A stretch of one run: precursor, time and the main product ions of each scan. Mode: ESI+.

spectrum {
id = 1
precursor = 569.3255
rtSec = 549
peak_mz, intensity %
495.970, 8
497.006, 100
497.993, 28
498.993, 9
506.053, 5
508.376, 5
509.028, 34
509.918, 8
510.174, 5
543.210, 6
551.010, 100
552.025, 41
553.260, 11
554.026, 41
}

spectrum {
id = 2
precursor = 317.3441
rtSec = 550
peak_mz, intensity %
131.115, 4
217.004, 11
257.210, 6
269.084, 6
270.104, 5
271.959, 5
275.866, 9
280.283, 30
297.325, 18
298.247, 100
299.242, 34
299.796, 9
300.303, 10
313.998, 6
}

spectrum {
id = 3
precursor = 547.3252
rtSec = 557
peak_mz, intensity %
487.116, 53
488.087, 19
489.108, 4
529.086, 100
530.055, 36
531.053, 7
}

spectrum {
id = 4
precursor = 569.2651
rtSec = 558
peak_mz, intensity %
493.095, 16
494.081, 10
497.064, 100
498.051, 36
509.069, 40
510.077, 13
536.019, 15
537.048, 11
551.047, 85
552.046, 24
553.064, 6
554.021, 20
557.008, 14
557.995, 10
}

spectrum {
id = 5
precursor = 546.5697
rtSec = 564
peak_mz, intensity %
429.089, 11
459.119, 5
470.110, 6
471.059, 28
472.071, 16
487.084, 52
488.082, 21
502.089, 22
503.088, 12
529.069, 100
530.059, 28
}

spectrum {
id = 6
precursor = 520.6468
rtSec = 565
peak_mz, intensity %
184.071, 100
185.000, 6
502.265, 62
503.215, 13
503.478, 5
504.216, 6
}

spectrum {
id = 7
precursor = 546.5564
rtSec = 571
peak_mz, intensity %
429.067, 10
470.049, 8
471.051, 34
472.093, 7
487.091, 65
488.083, 23
502.048, 22
503.063, 15
504.104, 4
529.057, 100
530.059, 31
}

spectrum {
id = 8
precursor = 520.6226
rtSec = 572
peak_mz, intensity %
184.066, 29
365.106, 5
502.309, 100
503.281, 32
504.259, 6
}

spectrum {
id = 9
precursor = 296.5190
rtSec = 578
peak_mz, intensity %
121.151, 6
141.096, 14
183.128, 5
195.162, 4
243.175, 12
261.245, 19
262.241, 4
278.252, 5
279.212, 100
280.209, 18
}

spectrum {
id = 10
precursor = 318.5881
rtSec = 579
peak_mz, intensity %
159.178, 34
219.097, 46
221.178, 21
233.099, 40
253.303, 75
257.147, 28
259.240, 20
294.261, 58
294.781, 21
298.900, 80
300.203, 84
301.184, 100
301.998, 35
305.772, 25
}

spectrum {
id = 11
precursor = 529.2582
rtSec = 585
peak_mz, intensity %
443.032, 10
458.064, 12
459.086, 5
471.007, 7
472.049, 6
483.104, 9
486.071, 15
487.085, 100
488.106, 33
489.134, 5
496.020, 6
497.040, 12
513.052, 10
514.014, 7
}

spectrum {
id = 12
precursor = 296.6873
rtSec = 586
peak_mz, intensity %
121.137, 5
135.135, 5
243.172, 9
261.180, 17
277.258, 5
278.238, 5
279.213, 100
280.236, 15
}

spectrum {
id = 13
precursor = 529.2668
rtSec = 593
peak_mz, intensity %
341.017, 14
455.129, 16
457.097, 12
458.104, 65
459.070, 14
483.146, 74
484.109, 17
486.078, 14
487.085, 100
488.050, 35
497.064, 13
510.376, 10
511.329, 13
513.013, 10
}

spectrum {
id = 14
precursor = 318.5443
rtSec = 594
peak_mz, intensity %
135.022, 23
188.898, 29
189.106, 100
199.053, 33
234.996, 55
259.024, 12
277.085, 25
280.179, 14
288.959, 15
293.803, 12
296.053, 14
299.203, 97
301.086, 79
301.961, 48
}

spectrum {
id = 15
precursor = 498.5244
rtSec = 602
peak_mz, intensity %
236.135, 6
442.037, 4
457.016, 5
468.074, 7
471.041, 16
479.274, 6
480.373, 100
481.302, 39
482.296, 6
485.003, 44
486.024, 11
}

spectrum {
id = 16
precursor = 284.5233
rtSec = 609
peak_mz, intensity %
138.084, 34
170.102, 45
178.178, 19
181.146, 18
213.116, 20
219.241, 24
229.002, 54
240.928, 19
243.116, 32
248.261, 29
249.174, 25
253.084, 23
265.210, 100
266.151, 61
}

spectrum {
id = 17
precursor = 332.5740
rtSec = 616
peak_mz, intensity %
137.032, 4
240.268, 100
241.306, 16
253.172, 8
271.167, 14
296.234, 4
311.991, 4
313.258, 17
315.329, 6
}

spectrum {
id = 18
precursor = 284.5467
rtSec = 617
peak_mz, intensity %
115.147, 40
151.084, 70
160.149, 32
178.147, 36
187.022, 37
199.072, 83
220.934, 100
222.025, 36
230.959, 88
248.313, 64
253.899, 31
255.714, 61
264.994, 78
265.171, 59
}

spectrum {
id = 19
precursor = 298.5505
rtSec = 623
peak_mz, intensity %
133.022, 12
147.178, 16
153.085, 26
212.115, 25
252.928, 38
264.178, 24
271.272, 30
276.833, 21
279.218, 70
280.133, 100
282.209, 40
}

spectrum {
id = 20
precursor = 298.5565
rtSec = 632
peak_mz, intensity %
163.999, 10
169.085, 8
172.142, 7
176.147, 7
185.834, 6
196.167, 16
211.142, 6
245.088, 17
262.084, 11
262.311, 8
263.164, 34
279.208, 100
280.299, 36
281.165, 7
}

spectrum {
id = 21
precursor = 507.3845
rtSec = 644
peak_mz, intensity %
171.048, 11
199.047, 8
243.078, 24
259.119, 7
287.092, 12
299.158, 23
300.106, 17
349.120, 28
350.104, 20
381.153, 100
382.167, 21
421.193, 51
422.193, 13
490.299, 10
}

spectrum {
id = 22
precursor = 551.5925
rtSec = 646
peak_mz, intensity %
199.067, 22
271.178, 18
287.105, 22
299.146, 27
325.193, 24
331.175, 21
349.193, 17
394.123, 13
425.190, 100
426.192, 21
465.221, 57
466.194, 18
533.255, 21
534.188, 12
}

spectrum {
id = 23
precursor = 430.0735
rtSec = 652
peak_mz, intensity %
311.304, 21
312.259, 5
325.330, 7
394.260, 7
410.290, 8
411.282, 9
412.260, 100
413.268, 24
}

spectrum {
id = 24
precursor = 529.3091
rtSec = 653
peak_mz, intensity %
341.081, 24
411.104, 10
412.128, 17
439.155, 12
455.186, 15
456.163, 11
458.124, 100
459.123, 18
482.154, 11
483.122, 94
484.128, 36
510.114, 11
510.487, 11
511.232, 25
}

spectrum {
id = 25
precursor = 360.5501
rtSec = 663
peak_mz, intensity %
261.952, 7
268.292, 100
269.309, 20
341.345, 10
342.288, 4
}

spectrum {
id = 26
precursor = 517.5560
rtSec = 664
peak_mz, intensity %
298.030, 31
349.163, 33
362.052, 100
406.092, 97
413.105, 56
415.216, 32
423.899, 45
459.236, 42
470.192, 62
498.203, 54
499.411, 57
500.240, 49
501.117, 31
508.053, 39
}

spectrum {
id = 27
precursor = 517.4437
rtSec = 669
peak_mz, intensity %
349.182, 22
362.003, 33
406.054, 41
413.196, 20
445.100, 68
446.148, 24
457.231, 22
470.102, 69
497.382, 24
498.188, 48
498.924, 26
499.334, 100
500.191, 34
515.548, 26
}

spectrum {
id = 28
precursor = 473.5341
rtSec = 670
peak_mz, intensity %
277.146, 28
357.271, 20
373.183, 27
397.205, 14
413.140, 15
426.082, 24
433.036, 23
437.212, 14
438.340, 20
454.340, 100
455.259, 68
456.243, 30
457.225, 25
463.235, 17
}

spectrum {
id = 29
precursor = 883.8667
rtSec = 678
peak_mz, intensity %
472.265, 17
579.201, 5
651.272, 8
739.406, 13
740.414, 7
793.478, 7
811.466, 100
812.428, 59
813.418, 17
814.471, 6
839.424, 8
840.408, 4
865.519, 18
866.484, 15
}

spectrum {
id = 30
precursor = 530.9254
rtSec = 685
peak_mz, intensity %
341.013, 20
349.166, 31
411.086, 12
412.127, 12
439.107, 12
455.174, 12
458.144, 98
459.100, 21
460.108, 12
483.135, 100
484.112, 25
511.329, 32
512.324, 14
513.258, 21
}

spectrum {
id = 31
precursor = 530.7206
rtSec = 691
peak_mz, intensity %
323.028, 7
341.086, 20
349.163, 12
411.159, 10
412.082, 10
455.147, 8
458.097, 59
459.146, 18
481.143, 14
483.116, 100
484.114, 33
485.115, 7
488.202, 9
497.269, 15
}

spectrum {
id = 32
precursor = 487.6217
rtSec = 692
peak_mz, intensity %
305.093, 100
313.321, 16
315.072, 17
375.212, 20
410.251, 15
425.332, 15
427.204, 24
452.485, 17
469.072, 21
469.332, 28
470.219, 21
471.174, 19
476.703, 17
478.459, 15
}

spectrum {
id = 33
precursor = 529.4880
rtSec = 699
peak_mz, intensity %
329.224, 13
341.086, 19
439.165, 12
455.174, 11
456.075, 10
458.134, 87
459.107, 20
479.294, 16
481.153, 19
483.140, 100
484.147, 32
485.185, 11
497.318, 27
510.405, 12
}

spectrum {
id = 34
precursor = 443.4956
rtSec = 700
peak_mz, intensity %
261.110, 70
285.082, 20
316.175, 22
317.022, 18
360.093, 23
382.136, 24
398.323, 20
399.075, 21
406.301, 19
410.257, 64
424.314, 99
425.270, 87
426.258, 100
427.163, 18
}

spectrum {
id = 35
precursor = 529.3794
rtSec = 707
peak_mz, intensity %
329.185, 13
341.058, 24
397.264, 24
412.127, 12
455.203, 11
458.134, 96
459.203, 24
481.117, 14
483.140, 100
484.166, 28
487.154, 12
497.240, 22
506.443, 14
511.260, 13
}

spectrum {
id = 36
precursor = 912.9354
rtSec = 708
peak_mz, intensity %
483.187, 12
484.199, 10
501.175, 15
679.293, 11
697.238, 8
839.436, 11
840.425, 9
841.411, 100
842.385, 51
868.438, 13
869.390, 46
870.396, 21
894.406, 37
895.400, 25
}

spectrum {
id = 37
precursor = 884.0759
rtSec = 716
peak_mz, intensity %
472.256, 17
579.259, 5
651.291, 5
665.294, 5
739.447, 12
740.414, 7
811.449, 100
812.428, 47
813.439, 18
814.538, 5
839.503, 8
865.505, 21
866.447, 10
}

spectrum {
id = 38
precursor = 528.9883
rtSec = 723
peak_mz, intensity %
341.089, 14
458.121, 66
459.138, 18
465.236, 13
481.172, 18
483.159, 100
484.146, 18
486.165, 44
487.105, 15
488.176, 18
504.521, 17
506.445, 16
507.045, 14
509.071, 13
}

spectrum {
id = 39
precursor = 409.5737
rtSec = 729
peak_mz, intensity %
197.117, 8
199.173, 8
211.116, 65
212.152, 16
213.078, 10
227.201, 8
241.294, 7
245.066, 8
251.204, 9
267.195, 7
269.157, 100
270.159, 28
391.277, 22
392.246, 12
}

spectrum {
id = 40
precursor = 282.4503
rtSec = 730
peak_mz, intensity %
111.143, 10
125.146, 6
135.172, 12
137.142, 8
149.111, 15
163.127, 7
165.153, 5
177.169, 8
191.205, 9
212.220, 5
247.250, 100
248.220, 18
265.249, 73
266.186, 14
}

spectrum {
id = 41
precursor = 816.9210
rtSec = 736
peak_mz, intensity %
410.101, 7
412.084, 11
413.122, 7
414.102, 8
415.174, 14
486.199, 39
487.191, 14
488.132, 13
670.292, 9
781.270, 7
796.492, 18
798.378, 100
799.378, 67
800.385, 27
}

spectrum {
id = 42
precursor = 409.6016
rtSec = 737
peak_mz, intensity %
211.175, 48
212.151, 17
213.272, 28
266.166, 20
267.156, 17
269.187, 100
283.133, 62
313.238, 17
363.224, 24
381.275, 62
382.244, 23
390.336, 38
391.252, 74
392.167, 37
}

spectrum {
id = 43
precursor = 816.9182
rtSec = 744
peak_mz, intensity %
412.200, 12
414.148, 7
415.171, 8
468.191, 8
486.172, 38
487.235, 8
506.079, 8
670.229, 8
742.362, 11
796.389, 14
798.386, 100
799.386, 49
800.386, 17
814.465, 7
}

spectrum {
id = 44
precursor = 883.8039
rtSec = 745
peak_mz, intensity %
472.261, 17
579.259, 7
651.307, 5
665.320, 5
739.333, 9
740.391, 7
811.427, 100
812.418, 58
813.365, 16
814.461, 6
839.494, 7
863.424, 8
865.493, 19
866.444, 12
}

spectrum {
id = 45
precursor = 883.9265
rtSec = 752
peak_mz, intensity %
472.277, 12
473.281, 7
579.265, 5
651.331, 6
739.393, 12
740.430, 6
811.486, 100
812.428, 50
813.346, 30
839.471, 10
840.469, 6
841.366, 8
865.453, 20
866.451, 15
}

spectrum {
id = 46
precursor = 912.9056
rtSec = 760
peak_mz, intensity %
483.174, 10
484.189, 8
501.163, 14
679.239, 12
697.250, 13
839.403, 9
840.471, 7
841.368, 100
842.388, 46
868.447, 12
869.367, 46
870.386, 22
894.380, 33
895.403, 19
}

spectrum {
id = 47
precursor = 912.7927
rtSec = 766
peak_mz, intensity %
483.231, 12
501.170, 15
679.235, 11
697.233, 12
744.326, 9
823.383, 8
839.406, 7
841.403, 100
842.389, 54
868.458, 12
869.405, 40
870.427, 15
894.430, 37
895.369, 16
}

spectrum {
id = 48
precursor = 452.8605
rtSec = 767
peak_mz, intensity %
295.147, 12
309.197, 31
311.207, 8
313.391, 11
325.155, 23
410.269, 24
411.232, 62
413.233, 100
431.680, 16
432.237, 23
432.831, 21
433.244, 11
433.960, 8
434.361, 10
}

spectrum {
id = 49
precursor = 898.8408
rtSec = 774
peak_mz, intensity %
487.189, 7
501.176, 8
665.221, 10
680.243, 9
809.366, 7
825.398, 9
826.485, 7
827.385, 100
828.364, 47
854.444, 16
855.398, 44
856.405, 18
880.370, 33
881.362, 16
}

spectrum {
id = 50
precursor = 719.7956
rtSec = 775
peak_mz, intensity %
398.351, 16
450.242, 60
451.212, 21
463.230, 27
469.235, 18
531.266, 18
674.243, 17
675.346, 100
676.317, 49
700.425, 66
701.430, 94
702.308, 29
717.464, 16
717.891, 21
}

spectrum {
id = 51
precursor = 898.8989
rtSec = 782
peak_mz, intensity %
483.182, 8
665.214, 14
680.213, 9
683.220, 8
825.399, 10
826.407, 7
827.380, 100
828.356, 53
837.384, 7
854.435, 14
855.365, 33
856.367, 21
880.393, 38
881.356, 19
}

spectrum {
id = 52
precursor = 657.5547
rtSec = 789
peak_mz, intensity %
267.090, 13
319.225, 81
320.162, 16
375.197, 100
376.158, 16
399.275, 13
513.209, 20
623.345, 13
637.462, 18
638.458, 32
638.756, 13
639.399, 37
639.581, 13
655.392, 13
}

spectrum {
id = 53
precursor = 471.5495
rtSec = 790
peak_mz, intensity %
188.135, 38
305.062, 31
336.020, 36
357.188, 34
359.306, 42
361.257, 53
426.226, 43
429.172, 35
435.147, 40
452.378, 54
453.276, 100
454.200, 68
455.285, 55
463.289, 56
}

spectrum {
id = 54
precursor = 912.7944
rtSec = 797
peak_mz, intensity %
483.168, 15
484.217, 8
501.185, 17
679.257, 11
697.249, 10
823.394, 9
839.505, 11
841.381, 100
842.339, 55
868.432, 15
869.406, 44
870.362, 31
894.393, 35
895.446, 19
}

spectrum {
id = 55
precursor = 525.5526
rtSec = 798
peak_mz, intensity %
243.037, 23
270.289, 100
283.216, 80
325.178, 63
327.200, 46
437.101, 22
438.720, 20
481.111, 37
486.175, 32
491.278, 18
506.321, 48
506.765, 24
507.324, 42
508.201, 27
}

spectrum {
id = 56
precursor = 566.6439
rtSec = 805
peak_mz, intensity %
341.310, 69
342.339, 16
359.287, 5
385.741, 5
386.279, 6
387.264, 100
387.748, 44
388.223, 40
388.735, 16
389.216, 6
415.179, 5
507.190, 5
}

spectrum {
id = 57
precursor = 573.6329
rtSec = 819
peak_mz, intensity %
276.244, 43
277.221, 30
393.238, 51
417.239, 65
446.170, 33
501.334, 37
522.116, 34
536.387, 42
538.362, 62
538.527, 50
554.482, 60
555.360, 37
556.365, 100
557.408, 90
}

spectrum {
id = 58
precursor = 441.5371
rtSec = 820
peak_mz, intensity %
163.132, 39
191.165, 34
215.059, 52
231.276, 42
233.109, 44
287.252, 27
299.174, 34
325.117, 33
381.278, 35
399.224, 29
405.375, 31
422.295, 35
423.303, 100
424.296, 66
}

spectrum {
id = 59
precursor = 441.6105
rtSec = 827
peak_mz, intensity %
201.091, 29
261.096, 56
299.176, 27
315.071, 50
317.232, 30
325.065, 31
353.139, 27
395.298, 46
396.069, 28
419.117, 31
422.206, 87
423.266, 100
424.272, 46
425.212, 51
}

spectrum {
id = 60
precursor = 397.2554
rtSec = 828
peak_mz, intensity %
185.148, 12
201.155, 13
241.068, 15
251.196, 18
269.152, 29
283.146, 18
293.237, 45
294.203, 13
311.213, 100
312.148, 14
313.188, 12
325.157, 15
377.300, 85
378.299, 50
}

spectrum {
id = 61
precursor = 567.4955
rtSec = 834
peak_mz, intensity %
284.282, 4
299.147, 100
300.183, 18
325.158, 63
326.155, 18
343.174, 15
495.345, 4
549.349, 5
565.461, 52
}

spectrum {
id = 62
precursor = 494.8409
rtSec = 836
peak_mz, intensity %
225.130, 55
283.154, 66
320.250, 45
336.223, 43
337.052, 40
339.112, 45
381.249, 50
413.358, 100
414.261, 61
474.817, 40
475.400, 46
477.492, 43
479.229, 41
493.283, 85
}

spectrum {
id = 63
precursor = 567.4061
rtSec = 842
peak_mz, intensity %
255.126, 6
284.322, 7
299.156, 100
300.210, 22
313.157, 43
314.210, 5
325.147, 46
343.162, 25
455.286, 9
457.389, 6
548.409, 8
548.612, 7
549.362, 7
565.415, 56
}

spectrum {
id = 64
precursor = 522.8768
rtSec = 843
peak_mz, intensity %
270.859, 8
271.326, 71
272.299, 5
296.265, 14
299.357, 100
367.116, 4
453.148, 7
461.274, 6
497.684, 4
503.131, 5
504.547, 6
512.584, 7
}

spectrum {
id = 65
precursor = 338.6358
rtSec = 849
peak_mz, intensity %
121.124, 6
135.119, 7
149.141, 9
163.154, 10
177.164, 6
219.212, 7
226.182, 6
240.218, 8
254.203, 6
268.245, 10
303.285, 100
304.316, 23
321.279, 100
322.291, 27
}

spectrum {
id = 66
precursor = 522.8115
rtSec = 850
peak_mz, intensity %
193.144, 7
255.053, 6
268.303, 15
283.086, 8
298.353, 100
299.319, 39
315.121, 6
328.235, 7
387.085, 7
407.237, 8
477.327, 10
480.680, 14
504.332, 19
505.278, 7
}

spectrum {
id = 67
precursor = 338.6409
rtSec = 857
peak_mz, intensity %
109.146, 6
111.139, 6
135.130, 11
137.164, 6
149.167, 11
153.109, 9
177.211, 6
190.853, 7
226.188, 8
282.277, 8
284.307, 6
303.317, 100
321.293, 100
322.315, 16
}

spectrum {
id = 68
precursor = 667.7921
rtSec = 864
peak_mz, intensity %
299.168, 12
325.154, 100
326.148, 17
433.339, 5
593.369, 15
594.391, 6
595.343, 5
596.401, 8
597.469, 8
631.332, 4
665.525, 5
}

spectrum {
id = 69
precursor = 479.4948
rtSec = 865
peak_mz, intensity %
197.112, 100
198.012, 10
239.057, 11
247.148, 6
320.212, 10
351.178, 6
408.366, 6
419.270, 6
435.217, 9
437.675, 8
459.277, 5
461.401, 7
462.134, 6
477.458, 5
}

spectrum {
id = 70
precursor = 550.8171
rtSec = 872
peak_mz, intensity %
296.295, 5
297.065, 5
298.345, 100
299.373, 28
343.198, 15
391.141, 6
393.186, 38
394.193, 6
439.377, 15
491.358, 16
492.359, 10
505.346, 6
532.376, 6
533.240, 13
}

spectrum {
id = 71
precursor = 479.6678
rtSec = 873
peak_mz, intensity %
196.937, 33
197.131, 100
239.167, 53
265.242, 32
271.142, 34
320.263, 38
337.253, 34
356.272, 33
458.917, 37
460.197, 56
461.175, 41
462.413, 53
463.383, 49
471.299, 39
}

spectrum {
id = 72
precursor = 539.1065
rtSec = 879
peak_mz, intensity %
197.106, 8
255.130, 49
256.164, 5
299.163, 5
301.111, 8
325.130, 100
326.183, 20
327.253, 5
469.293, 5
537.398, 45
}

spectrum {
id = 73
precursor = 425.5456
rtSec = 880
peak_mz, intensity %
189.084, 54
197.116, 45
293.240, 45
301.240, 46
325.196, 100
338.181, 58
343.147, 46
355.367, 55
365.056, 66
366.116, 49
379.231, 78
383.258, 50
384.160, 44
408.262, 90
}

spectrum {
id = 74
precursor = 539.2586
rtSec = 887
peak_mz, intensity %
213.052, 6
255.115, 27
256.148, 9
301.152, 12
325.143, 100
326.134, 14
333.195, 5
469.362, 6
497.176, 5
537.359, 46
537.522, 11
}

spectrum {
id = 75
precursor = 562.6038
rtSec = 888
peak_mz, intensity %
243.146, 8
261.182, 11
303.143, 9
475.269, 5
481.392, 9
499.391, 100
500.368, 36
501.370, 7
517.333, 6
}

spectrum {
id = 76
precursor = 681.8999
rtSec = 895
peak_mz, intensity %
299.211, 7
300.116, 5
325.156, 100
326.149, 27
326.301, 4
361.227, 7
447.335, 4
609.437, 6
611.325, 6
637.419, 5
663.402, 15
664.585, 4
}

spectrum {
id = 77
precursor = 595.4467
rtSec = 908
peak_mz, intensity %
255.140, 32
256.098, 5
271.116, 21
299.147, 24
300.165, 4
313.188, 100
314.179, 18
325.145, 9
343.122, 27
344.090, 6
367.178, 5
387.097, 5
593.464, 31
}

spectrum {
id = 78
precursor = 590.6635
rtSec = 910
peak_mz, intensity %
239.174, 5
243.150, 8
255.216, 7
261.113, 9
299.143, 5
303.152, 10
343.133, 7
509.348, 8
527.412, 100
528.342, 29
528.452, 5
529.410, 5
545.281, 7
573.356, 6
}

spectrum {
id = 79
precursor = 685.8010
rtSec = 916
peak_mz, intensity %
386.991, 13
405.055, 22
504.709, 32
513.291, 17
515.397, 100
527.085, 20
532.490, 10
567.366, 11
595.897, 13
651.367, 12
667.334, 28
668.491, 21
681.678, 13
683.397, 11
}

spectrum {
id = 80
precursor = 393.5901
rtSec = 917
peak_mz, intensity %
199.112, 9
211.199, 7
213.126, 5
251.197, 5
267.173, 20
268.166, 100
269.175, 38
309.205, 6
335.245, 19
336.355, 5
375.275, 5
}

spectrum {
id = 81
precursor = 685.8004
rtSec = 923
peak_mz, intensity %
231.990, 30
328.897, 24
427.366, 52
429.102, 51
513.334, 100
515.314, 77
515.524, 60
530.240, 24
612.241, 42
616.647, 43
640.213, 93
642.022, 28
652.928, 29
683.491, 42
}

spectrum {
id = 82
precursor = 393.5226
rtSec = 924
peak_mz, intensity %
199.126, 7
211.142, 11
225.044, 6
241.177, 5
251.162, 7
267.213, 22
268.167, 100
269.197, 41
270.262, 5
283.202, 8
309.186, 7
335.265, 18
375.244, 7
377.219, 6
}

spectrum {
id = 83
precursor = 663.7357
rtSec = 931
peak_mz, intensity %
411.350, 9
489.373, 7
495.231, 16
549.248, 6
551.312, 68
552.279, 22
607.317, 100
608.310, 38
659.516, 8
661.430, 7
}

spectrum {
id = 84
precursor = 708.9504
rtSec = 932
peak_mz, intensity %
429.302, 7
607.335, 23
608.326, 10
663.396, 100
664.371, 47
665.401, 9
707.418, 7
}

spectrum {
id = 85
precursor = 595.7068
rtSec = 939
peak_mz, intensity %
299.143, 100
300.131, 32
312.166, 8
317.221, 23
325.225, 29
326.203, 11
327.236, 11
341.195, 15
343.183, 62
344.123, 21
367.314, 29
509.184, 12
549.273, 14
593.459, 16
}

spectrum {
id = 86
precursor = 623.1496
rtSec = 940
peak_mz, intensity %
299.164, 5
367.268, 12
519.410, 5
619.410, 6
621.470, 100
}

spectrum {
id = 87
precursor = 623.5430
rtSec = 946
peak_mz, intensity %
277.192, 17
294.126, 15
349.148, 14
367.329, 40
368.213, 19
375.199, 12
419.173, 13
463.382, 17
469.123, 12
519.468, 55
520.432, 23
547.425, 46
577.477, 13
621.481, 100
}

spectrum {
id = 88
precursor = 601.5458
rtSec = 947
peak_mz, intensity %
283.239, 9
284.209, 5
299.059, 4
320.223, 10
349.192, 100
350.172, 26
395.334, 6
459.304, 11
471.295, 6
545.363, 8
599.337, 21
}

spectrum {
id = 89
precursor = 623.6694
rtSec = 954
peak_mz, intensity %
341.225, 34
349.111, 63
357.091, 30
367.221, 96
391.054, 28
419.118, 30
458.710, 63
468.260, 36
512.403, 34
519.383, 100
525.303, 32
548.401, 41
554.212, 35
605.445, 28
}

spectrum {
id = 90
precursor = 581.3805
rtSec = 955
peak_mz, intensity %
299.161, 64
300.205, 24
305.150, 6
324.300, 5
325.177, 100
326.119, 20
327.211, 7
343.119, 20
375.329, 6
509.382, 6
510.357, 6
511.300, 4
579.466, 88
}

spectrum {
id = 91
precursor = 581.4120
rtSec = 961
peak_mz, intensity %
255.117, 7
299.175, 74
300.177, 12
305.069, 14
325.165, 100
326.163, 18
327.119, 5
343.186, 22
344.159, 10
375.188, 18
377.235, 6
539.267, 6
562.421, 6
579.420, 81
}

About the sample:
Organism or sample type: Fungi
Instrument: amaZon X
Preparation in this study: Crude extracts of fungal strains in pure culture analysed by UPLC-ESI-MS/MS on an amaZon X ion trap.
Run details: material: crude extract of pure fungal culture; method: UPLC-ESI-MS/MS, amaZon X; setting: root endosphere isolate
Data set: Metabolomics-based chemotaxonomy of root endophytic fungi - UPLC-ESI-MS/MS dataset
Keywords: Endophytes, Fungi
Repository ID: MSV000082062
